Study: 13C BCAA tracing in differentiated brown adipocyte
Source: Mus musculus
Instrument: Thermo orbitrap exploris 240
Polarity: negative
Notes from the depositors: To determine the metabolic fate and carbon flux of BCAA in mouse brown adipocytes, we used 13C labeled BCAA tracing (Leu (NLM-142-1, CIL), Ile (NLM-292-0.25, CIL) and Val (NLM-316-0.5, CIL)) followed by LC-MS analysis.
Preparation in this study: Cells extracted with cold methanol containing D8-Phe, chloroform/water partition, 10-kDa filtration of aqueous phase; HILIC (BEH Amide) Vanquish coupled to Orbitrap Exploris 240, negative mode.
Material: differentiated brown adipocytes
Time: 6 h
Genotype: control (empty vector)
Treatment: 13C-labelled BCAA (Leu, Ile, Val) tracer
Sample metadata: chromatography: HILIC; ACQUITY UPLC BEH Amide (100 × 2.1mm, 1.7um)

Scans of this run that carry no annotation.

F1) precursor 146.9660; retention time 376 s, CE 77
{"productMz": [45.9934,61.9883], "height": [0.033,1.000]}

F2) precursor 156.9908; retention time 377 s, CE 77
{"productMz": [59.0138,112.9227], "height": [1.000,0.031]}

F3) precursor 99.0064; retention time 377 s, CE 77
{"productMz": [59.0138,99.0092], "height": [1.000,0.022]}

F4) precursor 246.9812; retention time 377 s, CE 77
{"productMz": [59.0138,61.9884,141.0170,164.9785], "height": [1.000,0.021,0.363,0.029]}

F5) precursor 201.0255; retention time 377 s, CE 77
{"productMz": [59.0138,157.0355,159.0152,201.0255], "height": [1.000,0.067,0.024,0.113]}

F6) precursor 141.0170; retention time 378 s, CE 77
{"productMz": [59.0139], "height": [1.000]}

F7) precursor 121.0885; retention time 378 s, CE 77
{"productMz": [41.9985,76.0396,93.0349,121.0886], "height": [0.006,0.032,0.006,1.000]}

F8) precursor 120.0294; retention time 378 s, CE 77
{"productMz": [43.9262,57.0258,58.0291,61.9885,75.0363,76.0396,79.9574,102.8499,102.9640,120.0294], "height": [0.028,0.046,0.052,0.116,0.934,1.000,0.933,0.029,0.031,0.163]}

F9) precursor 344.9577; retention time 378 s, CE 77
{"productMz": [59.0139,61.9885,63.9624,64.9704,108.0124,131.8382,141.0171,143.9379,246.9809,288.9277], "height": [1.000,0.089,0.667,0.047,0.509,0.041,0.773,0.041,0.093,0.039]}

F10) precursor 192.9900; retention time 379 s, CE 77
{"productMz": [45.9935,61.9884,63.9625,108.0126,148.9402], "height": [0.025,1.000,0.071,0.020,0.060]}

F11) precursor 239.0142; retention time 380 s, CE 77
{"productMz": [63.9624,64.9703,108.0125,194.9642], "height": [0.974,0.116,1.000,0.087]}

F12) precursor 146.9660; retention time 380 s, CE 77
{"productMz": [45.9935,61.9884], "height": [0.029,1.000]}

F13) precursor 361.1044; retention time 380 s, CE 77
{"productMz": [63.9624,64.9701,108.0125,150.0421,162.0421,190.0151,190.0370,194.9639,207.0635], "height": [0.333,0.036,0.404,1.000,0.086,0.027,0.322,0.025,0.172]}

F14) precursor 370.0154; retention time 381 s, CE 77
{"productMz": [61.9884,63.9625,64.9703,108.0125,194.9642,239.0141], "height": [0.022,0.715,0.077,1.000,0.117,0.120]}

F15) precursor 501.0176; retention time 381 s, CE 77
{"productMz": [63.9625,64.9703,78.9590,108.0125,141.0171,190.0161,194.9642,239.0143], "height": [0.676,0.059,0.059,1.000,0.021,0.027,0.128,0.204]}

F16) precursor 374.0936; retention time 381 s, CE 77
{"productMz": [61.9884], "height": [1.000]}

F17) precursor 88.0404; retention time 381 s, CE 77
{"productMz": [88.0404], "height": [1.000]}

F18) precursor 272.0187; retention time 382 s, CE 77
{"productMz": [54.9251,59.0139,61.0797,63.9624,99.9260,108.0125,116.9285,192.1724,252.0426], "height": [0.115,0.413,0.115,0.703,0.245,1.000,0.616,0.104,0.117]}

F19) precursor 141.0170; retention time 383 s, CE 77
{"productMz": [59.0138], "height": [1.000]}

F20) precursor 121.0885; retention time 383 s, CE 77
{"productMz": [40.0193,61.9884,76.0397,94.0297,121.0885], "height": [0.008,0.008,0.025,0.005,1.000]}

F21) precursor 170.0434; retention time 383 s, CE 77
{"productMz": [59.0138,88.0404], "height": [0.068,1.000]}

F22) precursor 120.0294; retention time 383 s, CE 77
{"productMz": [54.0151,57.0258,58.0292,61.9884,74.0133,75.0362,76.0396,79.9574,120.0296], "height": [0.055,0.082,0.056,0.197,0.047,0.924,1.000,0.293,0.191]}

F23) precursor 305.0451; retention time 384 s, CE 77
{"productMz": [59.0138,141.0170], "height": [1.000,0.547]}

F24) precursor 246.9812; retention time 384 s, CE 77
{"productMz": [59.0138,141.0170,164.9780], "height": [1.000,0.409,0.030]}

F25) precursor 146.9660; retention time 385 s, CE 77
{"productMz": [45.9935,61.9884], "height": [0.028,1.000]}

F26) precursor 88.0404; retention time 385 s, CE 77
{"productMz": [43.0190,88.0404], "height": [0.007,1.000]}

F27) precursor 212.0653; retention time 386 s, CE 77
{"productMz": [88.0404,112.0518,130.0623], "height": [1.000,0.022,0.263]}

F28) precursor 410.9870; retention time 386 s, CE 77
{"productMz": [59.0139,141.0171,164.9782,246.9813], "height": [0.631,0.677,0.048,1.000]}

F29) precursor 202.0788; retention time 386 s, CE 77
{"productMz": [59.0139,61.9885,121.0296,121.0886], "height": [0.122,0.098,0.119,1.000]}

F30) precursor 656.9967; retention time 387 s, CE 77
{"productMz": [141.0170,164.9781,246.9813,270.9426,328.9844,352.9451,410.9872,434.9486,516.9518,598.9550], "height": [0.624,0.048,1.000,0.087,0.800,0.070,0.061,0.060,0.042,0.029]}

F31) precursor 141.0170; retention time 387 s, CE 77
{"productMz": [59.0139], "height": [1.000]}

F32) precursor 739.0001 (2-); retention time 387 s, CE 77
{"productMz": [164.9781,246.9812,270.9424,328.9843,352.9449,410.9869,434.9482,516.9515,598.9544,680.9572], "height": [0.023,1.000,0.048,0.833,0.114,0.359,0.062,0.042,0.070,0.050]}

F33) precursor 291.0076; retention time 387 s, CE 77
{"productMz": [59.0139,127.0014,141.0171], "height": [1.000,0.814,0.393]}

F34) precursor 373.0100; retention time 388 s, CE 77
{"productMz": [59.0139,127.0014,141.0170], "height": [0.827,1.000,0.733]}

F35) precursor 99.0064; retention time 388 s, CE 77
{"productMz": [59.0139,99.0064], "height": [1.000,0.026]}

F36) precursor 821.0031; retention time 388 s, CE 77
{"productMz": [141.0170,164.9781,246.9813,270.9427,328.9845,352.9450,410.9871,434.9489,598.9551,680.9579], "height": [0.477,0.035,1.000,0.053,0.945,0.077,0.389,0.033,0.052,0.031]}

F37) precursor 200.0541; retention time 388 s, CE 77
{"productMz": [72.0092,74.0248,118.0511], "height": [0.268,0.120,1.000]}

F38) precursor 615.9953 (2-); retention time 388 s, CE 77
{"productMz": [141.0171,204.9707,246.9814,270.9427,328.9847,329.9882,352.9451,434.9483,516.9517,598.9551], "height": [1.000,0.123,0.329,0.646,0.155,0.115,0.917,0.779,0.492,0.439]}

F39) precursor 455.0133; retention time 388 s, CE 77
{"productMz": [59.0139,127.0014,141.0171,209.0046,223.0205], "height": [0.793,1.000,0.994,0.059,0.037]}

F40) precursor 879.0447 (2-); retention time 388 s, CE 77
{"productMz": [223.0201,305.0232,387.0257,469.0288], "height": [0.621,1.000,0.396,0.053]}

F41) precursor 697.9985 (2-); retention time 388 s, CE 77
{"productMz": [204.9708,246.9813,270.9426,328.9846,329.9879,352.9449,434.9484,516.9516,598.9550,680.9578], "height": [0.121,0.371,0.462,0.207,0.122,1.000,0.584,0.381,0.510,0.258]}

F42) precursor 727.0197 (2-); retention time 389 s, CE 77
{"productMz": [223.0202,246.9813,270.9427,328.9843,352.9449,410.9869,434.9493,492.9903,574.9942,598.9542], "height": [0.095,1.000,0.092,0.781,0.178,0.777,0.090,0.215,0.165,0.109]}

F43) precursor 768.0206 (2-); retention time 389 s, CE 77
{"productMz": [246.9808,276.0085,328.9850,352.9457,358.0107,400.8670,410.9873,434.9485,506.8320,598.9551], "height": [1.000,0.487,0.700,0.471,0.592,0.291,0.780,0.240,0.306,0.348]}

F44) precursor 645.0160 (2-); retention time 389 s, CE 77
{"productMz": [141.0172,200.0540,246.9821,270.9429,328.9859,352.9449,434.9495,506.8351,516.9523,598.9562], "height": [1.000,0.405,0.575,0.563,0.328,0.904,0.667,0.261,0.458,0.431]}

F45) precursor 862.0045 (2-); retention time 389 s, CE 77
{"productMz": [188.9393,204.9708,246.9815,247.9850,286.9742,328.9845,352.9463,368.9763,410.9888,411.9915], "height": [0.396,0.214,1.000,0.253,0.240,0.407,0.183,0.280,0.282,0.285]}

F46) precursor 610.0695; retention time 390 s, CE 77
{"productMz": [72.0092,74.0249,118.0510,141.0168,142.9204,200.0540,385.9762,400.8671,506.8311,588.8331], "height": [0.049,0.034,1.000,0.411,0.032,0.707,0.037,0.074,0.060,0.049]}

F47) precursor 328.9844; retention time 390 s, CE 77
{"productMz": [59.0138,141.0170,164.9781,182.9887,246.9813], "height": [1.000,0.787,0.065,0.030,0.352]}

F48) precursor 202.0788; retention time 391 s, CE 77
{"productMz": [59.0140,61.9884,72.0092,118.0511,121.0886,159.0025], "height": [0.042,1.000,0.035,0.116,0.061,0.027]}

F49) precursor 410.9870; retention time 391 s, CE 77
{"productMz": [59.0139,141.0170,164.9780,246.9813], "height": [0.595,0.683,0.051,1.000]}

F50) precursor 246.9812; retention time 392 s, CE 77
{"productMz": [59.0139,141.0170,164.9779], "height": [1.000,0.386,0.026]}

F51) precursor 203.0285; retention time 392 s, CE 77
{"productMz": [45.9935,59.0138,61.9884,72.0092,118.0511,121.0885,203.0288], "height": [0.026,0.042,1.000,0.029,0.123,0.035,0.022]}

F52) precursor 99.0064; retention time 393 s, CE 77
{"productMz": [59.0138], "height": [1.000]}

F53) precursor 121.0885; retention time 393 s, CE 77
{"productMz": [40.0193,61.0205,76.0398,121.0886], "height": [0.024,0.011,0.008,1.000]}

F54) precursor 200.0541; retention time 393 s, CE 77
{"productMz": [59.0139,72.0091,74.0247,118.0510], "height": [0.034,0.260,0.108,1.000]}

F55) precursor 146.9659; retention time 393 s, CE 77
{"productMz": [45.9934,61.9884], "height": [0.026,1.000]}

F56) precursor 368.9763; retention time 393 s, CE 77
{"productMz": [59.0139,99.0063,141.0170,188.9394,204.9707,246.9812,286.9736], "height": [0.757,0.066,0.176,0.057,1.000,0.096,0.069]}

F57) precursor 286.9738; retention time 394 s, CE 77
{"productMz": [59.0139,79.9574,80.9653,99.0064,141.0168,166.0180,167.0216,188.9398,204.9707], "height": [1.000,0.078,0.025,0.128,0.071,0.097,0.043,0.033,0.489]}

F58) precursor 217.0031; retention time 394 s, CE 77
{"productMz": [59.0139,90.9715,174.9926,217.0033], "height": [1.000,0.024,0.310,0.168]}

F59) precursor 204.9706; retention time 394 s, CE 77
{"productMz": [59.0139,99.0064,204.9709], "height": [1.000,0.111,0.022]}

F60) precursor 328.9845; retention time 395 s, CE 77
{"productMz": [59.0138,141.0170,164.9778,182.9887,246.9811], "height": [1.000,0.772,0.059,0.022,0.358]}

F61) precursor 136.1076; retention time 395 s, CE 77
{"productMz": [42.9172,66.0098,93.0204,94.9806,108.0455,109.9421,132.1716,136.1075], "height": [0.009,0.058,0.009,0.012,0.104,0.056,0.009,1.000]}

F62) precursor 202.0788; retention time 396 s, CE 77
{"productMz": [59.0138,61.9883,72.0091,101.9809,118.0510,159.0024], "height": [0.045,1.000,0.036,0.024,0.126,0.025]}

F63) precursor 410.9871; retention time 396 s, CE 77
{"productMz": [59.0139,141.0170,164.9781,182.9887,246.9813], "height": [0.666,0.787,0.078,0.026,1.000]}

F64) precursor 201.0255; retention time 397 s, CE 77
{"productMz": [45.9934,59.0139,61.9884,72.0091,74.0248,118.0510,159.0024], "height": [0.023,0.027,1.000,0.037,0.020,0.145,0.022]}

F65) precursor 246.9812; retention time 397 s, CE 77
{"productMz": [59.0138,141.0170,164.9781], "height": [1.000,0.440,0.026]}

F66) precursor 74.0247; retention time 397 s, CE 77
{"productMz": [74.0247], "height": [1.000]}

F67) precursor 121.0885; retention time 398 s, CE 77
{"productMz": [40.0193,67.8969,76.0396,78.9670,121.0886], "height": [0.012,0.007,0.021,0.007,1.000]}

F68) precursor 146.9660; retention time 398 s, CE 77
{"productMz": [45.9935,61.9884], "height": [0.030,1.000]}

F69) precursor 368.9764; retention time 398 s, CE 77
{"productMz": [59.0138,59.9853,61.9884,99.0064,141.0169,188.9390,204.9705,246.9814,286.9731], "height": [0.794,0.031,0.047,0.095,0.170,0.146,1.000,0.086,0.059]}

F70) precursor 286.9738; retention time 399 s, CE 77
{"productMz": [59.0139,59.9853,99.0064,141.0175,188.9398,204.9138,204.9706,232.9248], "height": [1.000,0.031,0.122,0.068,0.075,0.026,0.518,0.037]}

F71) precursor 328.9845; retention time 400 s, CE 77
{"productMz": [59.0139,141.0170,164.9780,182.9886,246.9813], "height": [1.000,0.880,0.070,0.031,0.356]}

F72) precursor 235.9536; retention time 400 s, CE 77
{"productMz": [59.0139,61.9884,66.9624,77.0782,112.1259,116.9287,121.0407,122.0249,133.9272,179.1186], "height": [0.174,1.000,0.037,0.042,0.039,0.074,0.246,0.074,0.037,0.073]}

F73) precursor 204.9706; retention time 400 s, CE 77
{"productMz": [59.0139,59.9854,63.9927,99.0063,204.9709], "height": [1.000,0.046,0.029,0.114,0.040]}

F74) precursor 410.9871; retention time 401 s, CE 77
{"productMz": [59.0138,61.9884,141.0170,164.9783,182.9887,246.9813,328.9851], "height": [0.716,0.033,0.714,0.039,0.025,1.000,0.037]}

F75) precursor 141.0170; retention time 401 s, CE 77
{"productMz": [59.0138], "height": [1.000]}

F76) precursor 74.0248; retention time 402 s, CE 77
{"productMz": [74.0247,74.0603], "height": [1.000,0.023]}

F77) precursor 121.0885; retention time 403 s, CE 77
{"productMz": [40.0193,61.0205,61.0878,76.0394,121.0885], "height": [0.011,0.007,0.007,0.011,1.000]}

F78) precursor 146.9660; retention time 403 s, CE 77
{"productMz": [45.9935,58.0379,61.9884,102.0278,103.0312], "height": [0.035,0.037,1.000,0.126,0.079]}

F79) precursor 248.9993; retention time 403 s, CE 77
{"productMz": [59.0140,61.9883,71.0141,73.0297,86.9700,166.9962], "height": [0.041,0.220,0.026,0.022,0.137,1.000]}

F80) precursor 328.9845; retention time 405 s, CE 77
{"productMz": [59.0139,141.0170,164.9786,182.9888,246.9813], "height": [1.000,0.877,0.058,0.027,0.345]}

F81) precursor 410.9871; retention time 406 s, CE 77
{"productMz": [59.0138,141.0169,151.1080,164.9784,236.9868,246.9811,359.3349], "height": [0.761,0.824,0.022,0.034,0.022,1.000,0.025]}

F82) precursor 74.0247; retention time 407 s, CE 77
{"productMz": [74.0248], "height": [1.000]}

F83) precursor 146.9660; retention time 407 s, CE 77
{"productMz": [41.9985,43.0019,61.9883,74.0248,86.0522,103.0787,111.0475,127.0425,129.0581,130.0421], "height": [0.087,0.403,1.000,0.082,0.121,0.094,0.121,0.124,0.639,0.258]}

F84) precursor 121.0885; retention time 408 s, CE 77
{"productMz": [93.0345,121.0886], "height": [0.007,1.000]}

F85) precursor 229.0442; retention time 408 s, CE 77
{"productMz": [61.9884,127.0514,145.0619], "height": [1.000,0.043,0.217]}

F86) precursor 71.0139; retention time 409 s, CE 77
{"productMz": [71.0139], "height": [1.000]}

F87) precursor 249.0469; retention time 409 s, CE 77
{"productMz": [61.9884,127.0515,150.0173,167.0438], "height": [0.034,0.027,0.088,1.000]}

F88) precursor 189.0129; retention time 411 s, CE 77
{"productMz": [45.9935,61.9884,72.0091,104.0353,189.0128], "height": [0.022,1.000,0.022,0.132,0.021]}

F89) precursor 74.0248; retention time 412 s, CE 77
{"productMz": [74.0248], "height": [1.000]}

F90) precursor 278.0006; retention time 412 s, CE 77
{"productMz": [61.9884,72.0091,74.0248,104.0354], "height": [0.373,0.165,0.069,1.000]}

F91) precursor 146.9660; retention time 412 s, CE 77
{"productMz": [43.0019,45.9934,61.9884,129.0582], "height": [0.021,0.034,1.000,0.035]}

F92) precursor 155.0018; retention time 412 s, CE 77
{"productMz": [51.9695,59.0139,76.9701], "height": [0.031,1.000,0.137]}

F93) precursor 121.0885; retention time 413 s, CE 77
{"productMz": [40.0194,69.0648,76.0396,89.1021,119.0281,121.0886], "height": [0.008,0.007,0.014,0.007,0.008,1.000]}

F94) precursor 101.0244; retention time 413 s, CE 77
{"productMz": [41.0033,57.0346,58.0379,101.0244], "height": [0.066,1.000,0.022,0.270]}

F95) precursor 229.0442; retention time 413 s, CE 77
{"productMz": [61.9884,104.0356,127.0515,128.0353,145.0620,147.0686,148.0718], "height": [1.000,0.025,0.029,0.022,0.194,0.022,0.025]}

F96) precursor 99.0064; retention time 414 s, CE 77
{"productMz": [55.0190,59.0139,99.0094], "height": [0.022,1.000,0.038]}

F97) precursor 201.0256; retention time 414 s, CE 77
{"productMz": [59.0138,99.9260,116.9289,157.0359,159.0151,201.0254], "height": [1.000,0.048,0.050,0.062,0.022,0.125]}

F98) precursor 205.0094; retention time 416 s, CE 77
{"productMz": [56.9958,57.0347,59.0138,91.9799,97.0271,98.0307,99.0064,141.0175], "height": [0.049,0.040,1.000,0.045,0.881,0.047,0.125,0.052]}

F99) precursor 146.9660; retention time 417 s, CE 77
{"productMz": [45.9935,61.9884], "height": [0.033,1.000]}

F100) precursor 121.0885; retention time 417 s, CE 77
{"productMz": [62.9489,76.0396,108.1494,121.0885], "height": [0.008,0.089,0.008,1.000]}

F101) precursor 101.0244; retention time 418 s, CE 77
{"productMz": [41.0033,57.0346,58.0379,71.0138,73.0295,101.0244], "height": [0.079,1.000,0.022,0.026,0.021,0.291]}

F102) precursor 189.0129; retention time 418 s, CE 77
{"productMz": [61.9883,87.8862,104.0353,135.9960,144.9622,189.0130], "height": [1.000,0.022,0.149,0.024,0.036,0.023]}

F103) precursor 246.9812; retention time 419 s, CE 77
{"productMz": [59.0138,61.9883,141.0170,164.9787,167.0433], "height": [1.000,0.033,0.367,0.023,0.020]}

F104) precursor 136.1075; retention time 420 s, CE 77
{"productMz": [66.0098,78.9590,94.9806,108.0456,109.9420,119.1592,136.1076], "height": [0.062,0.148,0.023,0.127,0.107,0.010,1.000]}

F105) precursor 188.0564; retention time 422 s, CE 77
{"productMz": [57.9165,59.0140,61.9884,100.0769,102.0562,128.0356,144.0669,144.9611,155.9999,188.0565], "height": [0.247,0.838,1.000,0.389,0.757,0.788,0.381,0.266,0.241,0.389]}

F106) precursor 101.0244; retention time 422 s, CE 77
{"productMz": [41.0033,55.0190,56.9958,57.0346,58.0380,59.0138,71.0139,73.0295,101.0244], "height": [0.070,0.030,0.024,1.000,0.024,0.043,0.067,0.030,0.396]}

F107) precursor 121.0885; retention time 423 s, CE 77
{"productMz": [55.9577,61.3885,74.1747,85.2752,121.0886], "height": [0.009,0.012,0.012,0.010,1.000]}

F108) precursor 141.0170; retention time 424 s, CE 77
{"productMz": [59.0139], "height": [1.000]}

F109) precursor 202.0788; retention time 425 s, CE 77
{"productMz": [59.0139,78.9590,89.8955,136.9649,193.9937], "height": [1.000,0.909,0.053,0.055,0.058]}

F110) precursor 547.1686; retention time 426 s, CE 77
{"productMz": [187.0419,205.0524,366.1092,367.1049], "height": [0.110,0.093,0.020,1.000]}

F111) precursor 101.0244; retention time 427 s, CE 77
{"productMz": [41.0033,43.0190,44.9982,55.0190,57.0346,58.0380,59.0138,71.0140,73.0296,101.0245], "height": [0.099,0.021,0.034,0.055,1.000,0.024,0.049,0.104,0.092,0.421]}

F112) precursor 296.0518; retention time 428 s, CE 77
{"productMz": [78.9591,140.0119,152.9960,214.0486], "height": [1.000,0.559,0.135,0.999]}

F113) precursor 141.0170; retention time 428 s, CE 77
{"productMz": [59.0139], "height": [1.000]}

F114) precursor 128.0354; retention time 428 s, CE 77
{"productMz": [82.0299,85.0294,128.0354], "height": [0.017,0.007,1.000]}

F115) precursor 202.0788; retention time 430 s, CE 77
{"productMz": [59.0138,78.9591,99.9257,114.9365,115.9209,118.9981,121.0224], "height": [1.000,0.828,0.173,0.178,0.465,0.148,0.140]}

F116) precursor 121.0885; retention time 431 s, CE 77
{"productMz": [55.9656,90.0287,93.0350,107.0311,121.0886], "height": [0.008,0.009,0.008,0.009,1.000]}

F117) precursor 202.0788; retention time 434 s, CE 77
{"productMz": [45.9897,59.0139,78.9592,156.9901], "height": [0.175,1.000,0.132,0.136]}

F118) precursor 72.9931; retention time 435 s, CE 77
{"productMz": [44.9982,72.9932], "height": [0.174,1.000]}
